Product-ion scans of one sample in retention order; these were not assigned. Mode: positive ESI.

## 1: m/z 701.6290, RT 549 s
strong (>30%): 384.332 385.336 401.358 665.608 698.482 699.485 699.987
medium (5-30%): 337.107 355.303 365.141 386.343 402.363 666.612 698.977
weak (<5%): 349.185 667.621

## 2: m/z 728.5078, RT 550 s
strong (>30%): 728.507
weak (<5%): 117.092 175.135 233.181 447.294 724.987 725.472

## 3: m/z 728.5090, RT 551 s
strong (>30%): 728.508
weak (<5%): 117.094 337.109 365.144 447.302 563.381 621.436 724.985 725.831 726.181

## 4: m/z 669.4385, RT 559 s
strong (>30%): 669.438
medium (5-30%): 365.139 646.441 667.411 667.486

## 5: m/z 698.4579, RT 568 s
strong (>30%): 698.458
medium (5-30%): 227.130 384.328 675.965
weak (<5%): 675.464

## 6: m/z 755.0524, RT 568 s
strong (>30%): 117.094 175.134 233.178 447.303 505.343 563.388 621.432 751.535

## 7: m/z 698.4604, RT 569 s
strong (>30%): 698.459
medium (5-30%): 675.456
weak (<5%): 337.108 385.332 401.361 675.952

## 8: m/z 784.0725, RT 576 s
strong (>30%): 117.094 157.106 157.122 215.147 233.176 331.210 337.108 388.360 389.255 447.298 505.340 506.337 563.385 621.421 622.439 679.460 737.509

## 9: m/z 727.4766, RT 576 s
strong (>30%): 727.478
medium (5-30%): 725.514
weak (<5%): 704.474 704.977

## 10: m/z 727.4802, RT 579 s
strong (>30%): 727.480
medium (5-30%): 704.475 704.990 707.457

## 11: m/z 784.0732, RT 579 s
strong (>30%): 117.092 175.138 186.126 505.323 563.395 737.504

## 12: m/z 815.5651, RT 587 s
strong (>30%): 815.570
weak (<5%): 117.093 175.133 215.147 337.111 338.106 505.341 563.376 621.426 737.513 795.555

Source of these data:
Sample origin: Homo sapiens
Instrument: maXis
Preparation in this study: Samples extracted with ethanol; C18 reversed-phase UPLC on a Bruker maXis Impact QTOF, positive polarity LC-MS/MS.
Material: skin swab
Method: C18 RP-UPLC maXis Impact positive mode
Clinical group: healthy late preterm infant
